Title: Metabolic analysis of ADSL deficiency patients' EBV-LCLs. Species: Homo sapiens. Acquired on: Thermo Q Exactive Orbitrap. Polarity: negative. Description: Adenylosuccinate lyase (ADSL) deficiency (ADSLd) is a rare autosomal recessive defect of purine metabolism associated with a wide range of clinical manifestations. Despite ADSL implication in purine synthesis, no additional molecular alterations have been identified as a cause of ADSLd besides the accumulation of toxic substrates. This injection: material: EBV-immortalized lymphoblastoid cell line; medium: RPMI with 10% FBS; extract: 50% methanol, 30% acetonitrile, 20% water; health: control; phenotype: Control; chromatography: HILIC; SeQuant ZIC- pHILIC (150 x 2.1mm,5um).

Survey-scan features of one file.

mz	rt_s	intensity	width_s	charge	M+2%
319.231	77	1.2e5	10	-	-
513.311	77	1.0e5	13	-	-
401.201	77	9.6e4	6	-	-
557.337	77	7.8e4	6	-	-
397.334	77	6.8e4	6	-	-
722.515	78	9.2e5	16	1	-
742.541	78	8.8e5	20	1	-
774.545	78	8.5e5	18	1	-
353.201	78	8.2e5	11	1	-
299.109	78	6.1e5	9	-	-
291.200	78	5.6e5	10	1	-
764.523	78	5.5e5	13	1	-
768.557	78	4.0e5	14	1	-
321.221	78	3.4e5	11	1	-
279.233	78	2.3e5	18	-	-
305.216	78	2.3e5	10	-	-
301.106	78	2.2e5	9	-	-
441.253	78	2.2e5	10	-	-
96.959	78	2.1e5	9	-	-
673.482	78	2.0e5	21	1	-
327.149	78	2.0e5	9	-	-
79.956	78	1.7e5	9	-	-
333.208	78	1.5e5	11	-	-
327.233	78	1.4e5	16	-	-
485.280	78	1.3e5	13	-	-
738.508	78	1.3e5	19	1	-
114.936	78	1.2e5	82	-	-
387.185	78	1.0e5	8	-	-
305.249	78	9.8e4	25	-	-
688.494	78	9.8e4	19	-	-
277.185	79	7.6e5	9	-	-
762.510	79	3.4e5	14	1	-
313.079	79	2.8e5	14	-	-
866.557	79	2.8e5	14	1	-
894.589	79	2.7e5	15	1	-
804.578	79	2.6e5	22	1	-
873.608	79	2.5e5	18	-	-
832.573	79	2.4e5	16	-	-
700.530	79	2.4e5	24	1	-
534.490	79	2.2e5	9	1	-
96.958	79	1.9e5	5	-	-
698.559	79	1.8e5	15	1	-
740.525	79	1.5e5	18	-	-
263.133	79	1.3e5	5	-	-
345.229	79	1.3e5	10	-	-
329.249	79	1.3e5	11	-	-
251.149	79	1.2e5	11	-	-
322.166	79	1.1e5	8	-	-
326.234	79	1.0e5	10	-	-
828.579	79	8.7e4	13	-	-
854.594	79	8.5e4	19	-	-
79.955	79	6.8e4	8	-	-
326.128	79	6.2e4	5	-	-
281.143	81	6.9e5	8	-	-
844.573	81	5.7e5	18	1	-
640.402	81	5.4e5	9	1	-
536.506	81	5.2e5	13	1	-
868.573	81	4.7e5	19	1	-
241.218	81	4.3e5	11	1	-
806.557	81	3.6e5	20	1	-
842.557	81	3.5e5	19	1	-
896.604	81	3.0e5	16	1	-
299.260	81	2.9e5	10	-	-
297.244	81	2.6e5	11	-	-
269.249	81	2.2e5	13	-	-
714.510	81	1.9e5	11	1	-
892.573	81	1.7e5	18	1	-
130.931	81	1.6e5	52	-	-
313.239	81	1.5e5	16	-	-
388.156	81	1.5e5	15	-	-
898.619	81	1.4e5	20	-	-
248.080	81	1.2e5	9	-	-
307.265	81	1.1e5	13	-	-
852.578	81	1.1e5	13	-	-
388.253	81	9.8e4	10	-	-
271.192	81	9.6e4	9	-	-
369.302	81	8.8e4	9	-	-
832.609	81	7.1e4	6	-	-
750.547	82	7.5e5	18	1	19
716.525	82	6.2e5	20	1	15
870.589	82	5.2e5	18	1	-
271.228	82	3.9e5	11	1	-
251.096	82	3.5e5	8	-	-
834.588	82	2.9e5	19	1	-
269.212	82	2.9e5	9	-	-
209.086	82	2.8e5	8	-	-
213.186	82	2.8e5	13	-	-
257.176	82	2.3e5	13	-	-
285.207	82	1.8e5	15	-	-
816.541	82	1.4e5	19	1	-
860.606	82	1.4e5	16	-	-
806.593	82	1.2e5	24	-	-
699.499	82	1.1e5	20	-	-
311.223	82	1.1e5	10	-	-
471.174	82	9.8e4	18	-	-
389.256	82	9.5e4	5	-	-
661.401	82	9.3e4	5	-	-
726.545	82	9.2e4	24	-	-
508.475	82	8.8e4	10	-	-
327.255	82	7.7e4	10	-	-
307.158	82	7.6e4	8	-	-
668.433	82	7.6e4	6	-	-
91.179	82	7.3e4	11	-	-
359.208	82	7.3e4	11	-	-
794.556	83	9.1e5	20	1	12
744.557	83	6.5e5	24	1	-
872.604	83	4.2e5	23	-	-
253.218	83	3.3e5	11	-	-
874.619	83	2.5e5	22	1	-
239.130	83	2.2e5	23	-	-
241.181	83	1.6e5	11	-	-
279.161	83	1.5e5	15	-	-
301.202	83	1.4e5	14	-	-
207.139	83	1.4e5	10	-	-
736.532	83	1.2e5	21	-	-
780.541	83	1.1e5	19	-	-
830.594	83	1.1e5	19	-	-
257.213	83	7.9e4	6	-	-
256.192	83	7.1e4	6	-	-
91.177	83	6.6e4	9	-	-
671.467	83	6.2e4	13	-	-
436.246	84	9.0e5	13	1	-
215.165	84	2.9e5	13	-	-
269.140	84	1.9e5	22	-	-
315.254	84	1.9e5	10	-	-
243.197	84	1.8e5	11	-	-
221.155	84	1.0e5	19	-	-
240.059	84	9.2e4	11	-	-
295.228	84	8.1e4	6	-	-
324.292	84	6.8e4	8	-	-
239.060	86	6.3e5	19	-	-
253.145	86	5.6e5	10	1	-
213.150	86	3.5e5	9	-	-
205.160	86	3.2e5	15	-	-
599.321	86	2.0e5	11	1	-
223.029	86	1.8e5	27	-	-
761.549	86	1.5e5	14	1	-
283.192	86	1.1e5	11	-	-
295.122	86	1.1e5	10	-	-
255.160	86	1.1e5	11	-	-
833.576	86	1.1e5	19	-	-
287.223	86	1.1e5	10	-	-
326.307	86	1.0e5	11	-	-
730.540	86	9.2e4	16	-	-
187.134	86	8.3e4	6	-	-
183.139	86	8.2e4	9	-	-
291.125	86	7.9e4	20	-	-
231.160	86	7.6e4	9	-	-
267.161	86	6.7e4	5	-	-
193.100	87	3.9e5	6	-	-
431.221	87	3.2e5	11	1	31
163.062	87	2.8e5	42	-	-
329.234	87	2.3e5	10	-	-
311.187	87	2.2e5	9	-	-
498.291	87	1.8e5	9	-	-
393.229	87	1.5e5	13	-	-
735.532	87	1.4e5	14	-	-
616.472	87	1.2e5	15	-	-
492.347	87	9.4e4	9	-	-
271.155	87	9.0e4	15	-	-
299.187	87	8.8e4	8	-	-
235.134	87	8.7e4	20	-	-
291.162	87	8.3e4	11	-	-
243.160	87	7.3e4	9	-	-
209.095	87	7.1e4	5	-	-
211.134	88	3.5e5	10	-	-
458.240	88	3.3e5	14	1	-
249.032	88	1.9e5	6	-	-
482.255	88	1.4e5	19	-	-
462.300	88	1.2e5	9	-	-
135.067	88	1.1e5	11	-	-
861.607	88	8.3e4	18	-	-
209.119	88	8.3e4	9	-	-
169.123	88	7.2e4	9	-	-
480.310	89	4.4e5	11	1	-
177.092	89	3.1e5	10	-	-
584.358	89	2.7e5	11	1	-
273.135	89	2.3e5	15	-	-
464.315	89	2.3e5	11	-	-
307.167	89	1.9e5	69	-	-
478.295	89	1.8e5	11	-	-
199.134	89	1.5e5	18	-	-
251.129	89	1.2e5	8	-	-
873.672	89	9.6e4	34	-	-
221.082	89	8.8e4	15	-	-
494.326	89	6.9e4	6	-	-
436.284	91	3.1e5	11	1	-
582.342	91	2.9e5	11	1	-
125.900	91	2.5e5	30	-	-
273.098	91	2.0e5	14	-	-
302.234	91	1.4e5	8	-	-
339.182	91	1.4e5	9	-	-
235.076	91	1.2e5	8	-	-
167.038	91	1.2e5	8	-	-
166.040	91	1.1e5	25	-	-
452.279	91	1.0e5	10	-	-
417.227	91	8.2e4	9	-	-
311.150	91	6.9e4	23	-	-
242.176	92	6.9e5	6	-	-
307.112	92	2.4e5	6	-	-
448.307	92	1.5e5	8	-	-
153.092	92	1.2e5	20	-	-
540.331	92	8.3e4	6	-	-
556.326	93	4.5e5	11	1	-
185.118	93	2.1e5	11	-	-
253.108	93	9.7e4	20	-	-
195.103	93	9.0e4	14	-	-
386.183	95	1.1e5	22	-	-
317.161	95	1.1e5	11	-	-
213.114	95	9.4e4	17	-	-
237.114	95	6.1e4	6	-	-
482.757	95	5.8e4	11	-	-
129.092	96	9.2e5	137	-	-
171.103	96	8.8e5	9	-	-
225.113	96	1.2e5	18	-	-
178.067	96	1.1e5	5	-	-
181.087	96	9.7e4	16	-	-
208.098	96	5.9e4	33	-	-
155.071	97	2.5e5	34	-	-
427.219	97	1.8e5	5	-	-
187.007	97	1.5e5	9	-	-
183.103	97	1.4e5	16	-	-
315.182	97	1.2e5	13	-	-
145.087	97	1.1e5	8	-	-
260.129	97	9.7e4	24	-	-
151.076	97	9.5e4	20	-	-
193.087	97	8.7e4	10	-	-
163.077	97	8.4e4	9	-	-
264.161	97	7.9e4	35	-	-
201.077	98	8.3e5	8	-	-
215.093	98	7.2e5	8	-	-
241.145	98	7.1e5	5	-	-
245.103	98	6.5e5	6	-	-
186.114	98	5.1e5	5	-	-
236.093	98	4.7e5	4	-	-
185.082	98	4.5e5	9	-	-
231.088	98	4.3e5	8	-	-
213.077	98	4.0e5	8	-	-
227.129	98	3.7e5	5	-	-
251.114	98	3.4e5	5	-	-
199.061	98	3.3e5	6	-	-
233.103	98	3.3e5	6	-	-
245.140	98	3.2e5	5	-	-
259.119	98	3.2e5	6	-	-
227.093	98	3.1e5	9	-	-
158.082	98	2.9e5	8	-	-
257.103	98	2.8e5	10	-	-
271.119	98	2.8e5	13	-	-
217.108	98	2.7e5	6	-	-
243.124	98	2.5e5	24	-	-
199.098	98	2.4e5	14	-	-
241.108	98	2.4e5	13	-	-
269.103	98	2.4e5	13	-	-
229.108	98	2.3e5	11	-	-
383.193	98	2.3e5	5	-	-
247.119	98	2.2e5	6	-	-
203.093	98	2.1e5	8	-	-
255.088	98	2.1e5	11	-	-
287.114	98	2.1e5	8	-	-
187.098	98	2.0e5	11	-	-
226.109	98	2.0e5	8	-	-
297.135	98	1.9e5	6	-	-
215.129	98	1.9e5	8	-	-
257.140	98	1.9e5	18	-	-
301.130	98	1.8e5	8	-	-
285.135	98	1.8e5	19	-	-
289.130	98	1.7e5	11	-	-
313.130	98	1.7e5	8	-	-
197.082	98	1.7e5	13	-	-
275.114	98	1.7e5	8	-	-
239.093	98	1.7e5	13	-	-
287.150	98	1.7e5	6	-	-
159.030	98	1.6e5	6	-	-
229.145	98	1.6e5	16	-	-
283.119	98	1.6e5	15	-	-
259.082	98	1.6e5	10	-	-
231.124	98	1.6e5	8	-	-
261.134	98	1.6e5	5	-	-
315.145	98	1.5e5	15	-	-
255.124	98	1.5e5	18	-	-
182.046	98	1.5e5	5	-	-
173.118	98	1.5e5	9	-	-
301.166	98	1.5e5	6	-	-
211.098	98	1.5e5	18	-	-
183.066	98	1.4e5	9	-	-
173.082	98	1.4e5	11	-	-
241.072	98	1.4e5	14	-	-
223.109	98	1.4e5	8	-	-
267.124	98	1.4e5	14	-	-
172.098	98	1.4e5	6	-	-
299.115	98	1.3e5	13	-	-
299.150	98	1.3e5	20	-	-
224.093	98	1.3e5	9	-	-
211.061	98	1.3e5	9	-	-
225.077	98	1.3e5	8	-	-
329.125	98	1.2e5	11	-	-
285.098	98	1.2e5	11	-	-
200.093	98	1.2e5	5	-	-
201.113	98	1.2e5	24	-	-
283.155	98	1.2e5	23	-	-
167.071	98	1.2e5	22	-	-
189.113	98	1.2e5	10	-	-
317.125	98	1.1e5	8	-	-
199.007	98	1.1e5	8	-	-
125.061	98	1.1e5	17	-	-
275.150	98	1.1e5	9	-	-
198.077	98	1.1e5	8	-	-
207.103	98	1.1e5	19	-	-
312.146	98	1.1e5	6	-	-
331.140	98	1.0e5	11	-	-
273.171	98	1.0e5	6	-	-
169.051	98	9.8e4	8	-	-
297.098	98	9.6e4	5	-	-
159.103	98	9.5e4	19	-	-
153.056	98	9.5e4	14	-	-
325.166	98	9.3e4	23	-	-
329.161	98	9.0e4	13	-	-
139.077	98	9.0e4	27	-	-
209.082	98	7.7e4	13	-	-
188.093	100	5.5e5	13	-	-
178.051	100	5.5e5	5	-	-
156.067	100	4.2e5	6	-	-
187.061	100	4.0e5	13	-	-
207.088	100	3.6e5	6	-	-
170.082	100	3.6e5	8	-	-
243.088	100	3.3e5	9	-	-
229.072	100	2.7e5	16	-	-
242.104	100	2.1e5	19	-	-
99.926	100	1.9e5	25	-	-
215.056	100	1.9e5	24	-	-
311.114	100	1.9e5	9	-	-
217.072	100	1.7e5	9	-	-
189.077	100	1.6e5	24	-	-
296.114	100	1.6e5	5	-	-
240.088	100	1.2e5	16	-	-
219.088	100	1.1e5	14	-	-
186.077	100	1.1e5	13	-	-
165.056	100	1.1e5	10	-	-
155.035	100	1.1e5	10	-	-
203.056	100	1.0e5	11	-	-
156.943	100	9.9e4	20	-	-
271.083	100	9.6e4	11	-	-
139.040	100	9.0e4	23	-	-
327.109	100	8.3e4	11	-	-
181.062	100	8.0e4	5	-	-
111.009	100	7.9e4	20	-	-
177.077	100	6.5e4	13	-	-
212.093	100	6.4e4	10	-	-
176.039	101	6.3e5	6	1	-
96.970	101	6.0e5	38	-	-
184.062	101	3.4e5	21	-	-
175.061	101	2.5e5	21	-	-
247.082	101	2.4e5	9	-	-
310.130	101	1.9e5	8	-	-
126.905	101	1.3e5	42	-	-
94.993	101	1.1e5	16	-	-
205.072	101	9.3e4	19	-	-
201.088	101	9.2e4	11	-	-
282.099	101	8.6e4	6	-	-
218.067	101	6.3e4	14	-	-
234.099	101	6.3e4	11	-	-
277.108	101	6.2e4	13	-	-
140.072	102	5.6e5	23	-	-
147.030	102	3.9e5	20	-	-
244.119	102	3.3e5	14	-	-
185.046	102	1.6e5	16	-	-
85.004	102	1.4e5	20	-	-
220.083	102	1.1e5	21	-	-
116.035	102	8.2e4	32	-	-
191.083	102	6.6e4	8	-	-
235.083	102	5.8e4	10	-	-
89.025	103	8.1e5	117	-	-
143.916	103	6.7e5	24	-	-
165.019	103	6.2e5	54	1	-
90.971	103	5.7e5	23	-	-
194.906	103	4.6e5	5	-	-
173.045	103	3.4e5	18	-	-
193.072	103	3.0e5	19	-	-
161.046	103	2.8e5	26	-	-
134.895	103	2.7e5	5	-	-
164.035	103	2.6e5	30	-	-
117.929	103	1.8e5	11	-	-
86.000	103	1.4e5	6	-	-
189.040	103	7.7e4	23	-	-
84.991	103	7.5e4	26	-	-
120.046	103	7.0e4	28	-	-
147.066	103	6.6e4	29	-	-
221.067	103	5.9e4	15	-	-
102.056	105	8.9e5	53	-	-
281.099	105	2.2e5	9	-	-
123.057	105	1.1e5	19	-	-
146.082	105	8.3e4	6	-	-
216.088	105	6.3e4	20	-	-
125.900	106	3.0e5	21	-	-
142.051	106	1.7e5	47	-	-
437.215	106	1.3e5	8	-	-
144.067	106	1.2e5	19	-	-
179.056	106	1.0e5	23	-	-
194.869	106	9.4e4	15	-	-
136.863	106	7.1e4	14	-	-
